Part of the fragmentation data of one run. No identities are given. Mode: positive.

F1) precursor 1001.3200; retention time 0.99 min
m/e	Intensity
308.105	1
493.911	1
515.047	1
532.125	1
620.029	1
664.037	1
697.188	2
712.326	2
724.129	1
744.279	2
859.231	1
959.271	1
983.571	1
1001.307	100

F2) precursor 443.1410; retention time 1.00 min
m/e	Intensity
97.027	2
100.121	4
130.052	4
148.075	2
156.065	2
161.080	5
191.080	2
192.151	4
208.989	3
213.027	2
215.108	3
217.084	2
245.101	3
246.067	4
251.064	6
252.928	3
263.094	2
263.114	2
281.090	4
281.116	100
282.121	16
282.793	2
286.102	2
294.067	2
295.052	2
323.116	2
344.097	2
347.126	3
348.133	5
353.133	4
365.127	2
389.129	5
389.142	3
412.120	2
425.160	3
426.153	2

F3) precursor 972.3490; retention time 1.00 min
m/e	Intensity
127.039	9
145.046	6
145.053	3
163.058	9
253.068	8
271.070	4
271.083	18
289.084	5
289.102	17
307.102	100
308.109	6
391.133	3
403.124	3
415.129	4
433.138	22
434.126	7
451.133	18
451.153	27
452.148	4
453.151	5
469.159	28
470.175	4
499.156	3
559.168	4
577.168	3
577.187	4
595.169	3
595.192	9
613.196	72
614.200	19
740.223	6
757.252	4
758.234	4
775.262	8
883.259	5
884.273	4

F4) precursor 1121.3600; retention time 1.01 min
m/e	Intensity
635.180	44
653.178	35
767.578	46
815.216	46
817.238	48
825.696	96
856.062	35
892.445	40
916.241	35
917.639	40
975.266	35
990.282	100
1075.221	38
1087.166	42
1087.264	38
1095.730	38
1104.127	35
1108.115	38

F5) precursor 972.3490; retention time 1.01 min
m/e	Intensity
127.037	4
145.057	6
163.065	5
253.061	5
253.074	18
271.086	11
289.088	5
289.105	5
307.102	100
308.099	3
308.111	11
325.126	4
326.122	4
415.127	14
433.131	18
433.146	11
434.124	4
451.146	33
452.148	6
469.153	25
469.167	8
470.168	13
559.172	4
577.178	7
595.185	17
613.200	65
614.201	23
649.676	3
739.239	8
757.221	4
757.249	4
775.247	15
775.286	5
776.247	4
883.248	4
884.277	4

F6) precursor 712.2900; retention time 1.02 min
m/e	Intensity
127.038	1
244.154	22
245.163	2
290.094	1
371.196	1
406.207	100
407.207	11
407.225	8
550.229	2
550.249	2

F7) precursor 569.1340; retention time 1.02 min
m/e	Intensity
81.034	3
132.066	3
140.066	3
173.044	4
182.032	4
191.043	2
215.051	2
231.106	3
240.054	3
240.067	3
243.140	3
245.032	5
254.055	27
259.082	4
263.062	35
264.057	9
297.077	4
321.051	3
326.072	100
326.656	3
327.068	3
327.076	6
335.089	8
363.067	8
407.159	5
408.160	6
416.110	22
417.099	5
466.480	3
480.121	3
483.896	3
520.107	3
525.114	5
551.190	3
560.662	3
563.118	3

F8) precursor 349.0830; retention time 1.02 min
m/e	Intensity
88.032	33
110.031	30
111.045	36
113.062	31
116.075	73
127.050	30
133.085	69
135.053	28
140.085	55
148.001	33
151.045	31
158.974	36
158.999	33
165.040	41
169.057	34
169.065	37
171.039	28
173.084	28
173.102	41
186.095	42
187.055	30
188.060	61
188.089	100
189.061	31
192.074	34
199.090	34
201.894	33
220.052	63
225.035	30
244.078	41
249.126	55
260.128	30
268.099	45
296.078	33
303.018	77
314.124	30

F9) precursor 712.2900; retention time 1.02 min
m/e	Intensity
127.046	2
145.049	2
224.233	2
226.145	2
244.143	3
244.156	11
387.031	1
389.195	1
406.207	100
407.209	11
407.228	5
457.870	1
541.109	2
550.264	3
704.737	2

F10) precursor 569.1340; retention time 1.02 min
m/e	Intensity
127.043	2
174.029	4
182.038	5
191.038	7
226.153	7
230.031	3
239.047	3
254.049	17
254.062	6
254.121	2
258.093	3
263.057	22
288.119	5
302.126	3
304.011	3
326.075	100
326.099	7
327.078	14
335.086	5
361.053	7
361.374	3
362.045	3
377.107	2
386.036	4
399.095	3
407.107	3
407.157	10
408.162	3
416.096	7
416.116	8
417.134	9
426.169	3
463.106	3
473.130	6
479.121	4
511.186	5

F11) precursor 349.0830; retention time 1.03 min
m/e	Intensity
82.062	33
100.040	61
109.025	37
118.986	56
126.055	56
133.041	56
138.055	81
151.029	33
151.047	56
153.062	33
156.990	70
157.012	35
159.002	48
162.071	33
170.053	59
174.095	52
185.041	33
187.057	87
187.112	37
187.117	75
188.050	43
188.091	33
193.011	39
215.050	41
216.071	41
216.977	43
236.104	48
259.041	37
261.115	100
271.071	39
273.072	43

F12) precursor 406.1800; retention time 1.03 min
m/e	Intensity
97.029	1
127.039	1
144.066	17
162.075	6
162.084	2
226.145	4
244.155	100
245.157	7
388.203	1

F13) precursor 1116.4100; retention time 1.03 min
m/e	Intensity
145.054	6
229.074	3
253.077	6
271.080	7
289.113	3
307.102	48
308.113	4
357.836	5
391.124	6
409.145	5
433.143	15
451.145	13
451.166	13
452.149	7
469.153	42
470.157	5
470.172	3
515.850	3
577.170	16
578.175	3
595.193	4
613.198	100
614.200	16
614.221	5
631.214	11
740.227	4
757.265	8
758.256	5
775.266	17
776.259	4
776.291	5
820.484	3
919.269	7
920.297	7
955.278	5
1116.424	7

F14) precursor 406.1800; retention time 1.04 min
m/e	Intensity
127.036	1
127.044	1
142.122	1
144.066	16
162.076	10
226.145	2
244.154	100
245.158	8

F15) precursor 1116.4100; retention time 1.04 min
m/e	Intensity
127.037	11
271.076	7
271.087	6
289.090	8
307.103	43
308.109	2
310.870	3
409.146	4
415.130	6
420.120	2
433.135	17
451.145	30
451.266	3
452.147	5
469.155	20
469.167	9
503.165	5
547.181	4
577.179	11
595.193	14
613.200	100
614.202	27
679.228	3
691.201	2
721.217	4
740.252	4
757.223	6
757.256	9
758.226	3
775.256	23
776.260	17
853.290	4
866.291	3
919.306	25
920.288	4
920.339	3

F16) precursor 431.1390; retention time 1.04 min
m/e	Intensity
81.042	6
82.060	5
108.064	14
130.087	10
137.069	10
151.061	7
159.052	6
161.064	10
161.078	18
163.059	13
166.041	6
167.088	11
191.092	12
206.065	5
221.081	12
221.096	27
224.060	13
232.090	9
233.100	12
251.100	35
251.113	100
252.088	12
252.108	13
252.132	8
253.093	9
267.099	6
269.106	23
269.117	17
269.152	7
270.107	13
272.120	10
297.903	7
329.156	5
335.303	6
383.145	9
413.092	6

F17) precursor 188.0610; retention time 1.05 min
m/e	Intensity
56.051	5
57.038	7
58.032	9
67.055	6
70.063	5
71.069	9
74.071	7
78.036	5
84.047	20
85.054	14
87.045	8
88.953	5
92.053	10
94.068	7
95.049	5
96.041	9
96.050	19
102.064	12
102.969	5
106.992	6
109.054	5
110.054	5
112.072	10
112.081	12
117.046	7
124.025	6
124.075	10
132.065	100
134.070	13
140.063	7
140.072	33
142.085	8
147.081	5
158.078	6
159.085	7
162.951	8

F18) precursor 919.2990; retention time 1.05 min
m/e	Intensity
109.039	5
127.035	11
127.045	3
145.055	3
147.051	8
163.065	5
230.074	4
235.064	5
241.068	9
244.832	4
253.072	26
262.223	3
271.081	15
289.093	29
307.105	100
308.103	3
316.364	4
385.113	9
415.123	11
420.041	4
428.953	4
433.134	10
434.142	11
451.150	16
469.154	18
470.148	6
477.376	10
559.158	9
577.183	4
612.235	4
613.194	12
613.218	18
614.215	19
739.217	4
745.217	3
758.270	5

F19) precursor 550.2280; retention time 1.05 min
m/e	Intensity
61.025	4
69.036	5
85.026	5
108.048	9
127.041	12
144.064	7
145.060	4
162.079	5
219.904	5
244.150	96
244.159	48
245.154	4
245.169	5
247.007	8
305.130	5
362.013	4
370.168	4
389.100	6
393.101	4
393.128	4
406.073	4
406.209	100
406.227	13
407.092	6
407.195	4
409.147	5
431.104	4
454.167	9
459.248	8
487.181	9
505.061	12
519.160	10
531.265	4
532.255	4
533.188	5
533.267	5

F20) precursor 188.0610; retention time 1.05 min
m/e	Intensity
57.034	6
67.055	5
68.046	4
74.004	4
80.043	7
82.067	7
84.045	25
86.060	5
87.048	10
91.051	6
104.053	4
107.070	7
110.056	4
112.071	4
112.076	5
112.081	5
113.063	5
116.069	10
122.060	4
132.067	100
133.066	16
134.042	6
140.067	4
140.075	4
141.051	7
142.048	5
142.083	5
143.074	4
145.075	4
159.074	12
160.097	5
170.085	10

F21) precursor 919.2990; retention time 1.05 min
m/e	Intensity
97.027	6
97.035	3
109.027	3
127.034	4
127.042	24
145.048	19
145.058	5
146.060	2
241.069	8
253.070	25
271.081	28
273.222	3
287.085	5
289.085	4
307.103	100
308.106	19
325.116	4
355.104	4
367.116	3
373.131	4
415.122	4
415.137	4
433.125	5
433.143	11
434.140	3
434.164	4
451.133	6
451.149	24
451.178	10
469.151	7
555.179	3
559.178	3
613.195	23
613.227	3
614.182	4
614.227	4

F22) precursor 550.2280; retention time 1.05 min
m/e	Intensity
85.031	7
103.054	3
112.111	3
127.038	6
144.079	7
149.032	3
162.083	8
185.959	3
221.093	3
226.146	6
242.094	3
244.154	100
245.115	7
245.152	3
263.999	3
281.025	3
290.049	5
306.941	8
310.166	4
311.955	3
329.082	3
356.095	3
372.092	3
389.080	3
406.211	53
407.171	6
407.217	11
414.998	4
452.190	3
458.037	3
491.135	3
505.096	4
532.240	4
532.263	3

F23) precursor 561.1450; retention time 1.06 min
m/e	Intensity
85.030	12
97.033	10
99.036	6
101.024	6
109.030	22
127.039	24
174.045	18
174.051	8
225.059	16
237.057	23
246.062	40
246.072	12
255.069	28
255.080	8
256.068	7
283.064	6
306.916	7
318.085	100
319.086	17
327.092	6
329.067	7
349.091	7
355.093	7
399.153	6
408.119	21
419.103	19
472.125	7
473.113	31
473.129	13
491.127	7
494.129	7
497.149	6
501.059	10
511.131	6
511.144	6
515.085	14

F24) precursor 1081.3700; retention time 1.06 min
m/e	Intensity
127.038	8
127.048	4
145.053	10
163.062	13
242.073	4
253.077	3
271.080	6
271.089	9
289.084	8
290.099	7
297.355	4
307.105	74
385.111	6
431.133	6
433.125	4
433.138	9
451.144	6
451.160	10
451.180	4
469.164	30
470.178	7
529.169	5
577.209	4
595.193	6
613.195	100
613.227	19
614.194	18
614.215	19
734.319	8
757.229	8
758.228	4
775.264	10
853.218	4
902.311	7
919.275	5
1081.376	27

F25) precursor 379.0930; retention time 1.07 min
m/e	Intensity
118.088	2
126.050	3
132.024	3
145.067	3
162.082	7
167.032	3
172.077	2
173.042	5
181.002	2
192.093	3
193.006	3
197.096	3
200.810	2
203.048	2
228.101	2
261.093	4
265.923	3
268.801	3
315.679	2
335.377	3
344.084	3
347.095	2
355.303	3
361.054	2
361.111	100
361.127	22
362.118	27
372.881	3
379.090	3

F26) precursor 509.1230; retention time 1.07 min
m/e	Intensity
127.045	30
140.065	23
140.073	22
169.058	21
173.042	25
174.032	28
186.079	26
187.068	26
203.042	39
204.117	18
212.079	18
216.051	28
225.006	47
241.990	23
266.060	36
275.064	23
311.110	23
317.139	18
326.077	18
329.073	26
329.090	82
345.043	65
347.102	47
356.082	100
356.105	45
363.066	20
365.114	65
404.944	18
423.100	20
449.111	18
452.918	18
491.110	48
491.132	82
491.153	34
509.116	58

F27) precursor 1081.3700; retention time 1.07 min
m/e	Intensity
97.029	4
127.042	4
145.053	8
253.077	4
271.090	12
289.095	13
307.103	84
308.095	8
308.106	8
308.123	5
315.223	5
373.117	4
415.126	6
416.133	6
433.133	19
433.149	14
434.139	6
451.152	31
469.156	41
469.181	9
470.165	4
577.178	9
613.185	54
613.204	100
614.213	25
647.912	4
671.334	4
739.226	6
757.250	6
758.250	6
775.249	9
775.276	7
777.272	5
919.297	7
921.300	5
1073.895	9

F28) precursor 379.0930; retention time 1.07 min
m/e	Intensity
82.062	2
118.083	3
118.091	3
125.079	3
128.042	2
146.048	2
155.077	7
158.060	2
158.086	3
166.001	2
174.102	3
181.087	2
220.880	3
243.099	3
250.109	3
261.060	3
265.094	3
267.103	3
273.103	3
280.098	3
298.115	2
302.101	3
344.205	3
361.112	100
361.144	3
362.101	6
362.115	3
362.132	3
370.059	3

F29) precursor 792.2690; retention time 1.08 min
m/e	Intensity
99.049	6
109.025	4
127.043	33
128.049	8
145.049	28
145.057	63
163.059	21
163.066	8
165.067	5
211.060	6
253.067	18
270.101	4
271.073	9
271.084	21
272.096	4
289.075	5
289.091	8
289.104	15
307.107	100
308.108	4
325.114	8
366.148	10
415.121	18
433.144	11
451.135	4
452.150	10
468.155	6
469.152	4
476.119	4
569.142	10
637.712	8
673.146	4
720.222	4
774.232	4
774.267	12
775.257	8

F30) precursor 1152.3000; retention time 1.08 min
m/e	Intensity
275.995	13
360.011	15
433.145	13
540.079	30
540.102	13
548.334	12
625.133	17
655.210	13
666.067	12
666.120	16
667.127	13
684.099	18
684.143	12
757.888	12
786.141	23
787.150	14
808.946	12
810.145	13
810.176	18
816.166	12
828.154	23
828.182	12
846.188	100
847.168	86
848.207	12
931.290	12
970.111	12
972.192	43
972.223	34
973.183	27
973.216	32
973.243	38
990.284	18
991.233	44
991.271	17
1116.259	32

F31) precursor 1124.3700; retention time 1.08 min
m/e	Intensity
307.084	25
368.091	61
451.142	28
577.145	30
583.732	45
655.184	28
656.190	27
656.229	35
674.176	35
783.205	25
800.219	28
801.196	41
818.163	28
818.222	61
847.144	27
902.726	39
937.229	30
944.236	27
981.223	28
1036.274	31
1087.156	25
1105.338	28
1106.330	35
1108.351	100
1115.842	25

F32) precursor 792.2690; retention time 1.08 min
m/e	Intensity
69.031	4
111.047	7
127.039	50
127.046	13
129.051	5
145.046	36
145.056	17
145.090	5
146.059	4
163.057	17
169.050	5
229.077	5
235.067	6
241.065	8
247.082	14
253.073	38
271.083	10
272.072	6
284.143	6
289.096	19
300.266	6
307.098	100
307.115	22
308.107	25
326.085	5
416.101	6
439.135	5
451.160	18
469.171	15
479.823	6
504.280	6
577.181	12
595.143	7
613.189	9
774.243	5
774.285	6

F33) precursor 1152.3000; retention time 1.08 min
m/e	Intensity
157.964	5
307.089	5
487.154	6
504.054	5
541.100	6
566.072	8
666.101	10
666.132	14
667.117	5
671.584	6
684.117	23
685.132	7
740.464	8
742.738	5
757.172	17
762.114	5
786.148	5
821.406	9
828.179	7
829.191	24
846.116	5
846.172	100
847.163	9
847.188	20
972.158	12
972.203	35
973.203	35
973.240	8
1036.214	8
1054.252	6
1063.266	5
1093.273	10
1095.241	5
1099.239	5
1134.246	9
1138.310	5

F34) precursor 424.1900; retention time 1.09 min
m/e	Intensity
95.051	2
97.027	2
112.109	3
127.038	2
144.061	12
144.068	5
145.042	2
162.078	8
168.079	2
171.004	3
180.058	2
182.027	2
186.074	2
189.057	2
204.086	3
215.996	2
226.144	4
227.145	2
228.083	2
244.130	3
244.155	100
245.087	2
245.145	2
245.160	9
251.103	4
326.071	2
327.957	4
361.142	4
378.037	2
388.203	7
393.872	2
406.199	33
406.216	53
407.146	2
407.187	3
407.211	10

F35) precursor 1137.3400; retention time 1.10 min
m/e	Intensity
549.608	21
575.833	21
671.208	21
684.132	32
728.005	24
807.260	24
957.266	29
976.221	27
985.178	26
1096.308	100
1116.249	40
1117.376	27
1119.346	31

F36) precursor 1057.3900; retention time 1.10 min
m/e	Intensity
163.050	45
396.151	100
609.646	55
682.570	95
699.195	43
720.275	62
734.499	57
751.247	55
764.771	48
784.217	43
827.267	43
835.669	57
918.311	43
999.672	48
1030.304	52
1041.000	43
1049.304	48

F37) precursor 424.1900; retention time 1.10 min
m/e	Intensity
97.026	2
142.120	2
142.127	2
144.064	11
144.072	8
149.048	3
154.125	3
158.021	2
162.077	2
201.007	5
204.115	2
210.088	3
226.001	3
226.142	3
226.151	8
231.080	4
244.155	100
245.093	6
245.103	2
245.145	4
245.159	12
249.946	4
253.055	7
262.172	4
263.096	2
268.160	2
286.160	5
290.969	2
301.012	3
345.049	2
388.123	3
388.194	4
400.970	3
406.206	87
407.135	2
407.214	11

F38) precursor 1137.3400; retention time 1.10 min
m/e	Intensity
307.104	50
613.197	46
851.055	38
852.140	36
886.710	56
967.292	36
984.736	40
988.127	40
1048.276	42
1108.348	44
1116.909	36
1121.374	46
1128.365	100

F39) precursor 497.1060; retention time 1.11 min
m/e	Intensity
81.034	4
97.028	4
100.995	3
109.030	5
142.052	3
145.046	3
163.068	4
182.033	17
182.048	7
203.040	4
254.044	19
254.058	30
255.057	5
263.063	42
264.063	3
273.037	9
279.061	3
297.033	6
303.041	5
326.067	23
326.082	20
327.069	4
335.080	100
336.072	6
336.085	4
344.094	10
345.050	7
361.037	3
362.387	4
406.069	3
407.105	10
411.439	4
430.136	3
454.190	4
462.174	5
489.103	4

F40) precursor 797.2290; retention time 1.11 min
m/e	Intensity
140.068	2
193.075	3
315.116	2
326.065	2
331.114	2
349.068	2
366.123	2
424.116	2
429.115	2
458.766	2
487.093	3
510.066	4
517.779	3
535.172	2
569.142	2
579.135	2
701.145	2
725.775	2
795.217	4
797.226	100

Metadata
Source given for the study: cover crops
Preparation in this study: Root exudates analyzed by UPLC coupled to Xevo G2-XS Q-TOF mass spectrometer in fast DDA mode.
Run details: material: root exudate
Data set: CoverCrop RootExudates LCMS/MS DDA
Tags: cover crops
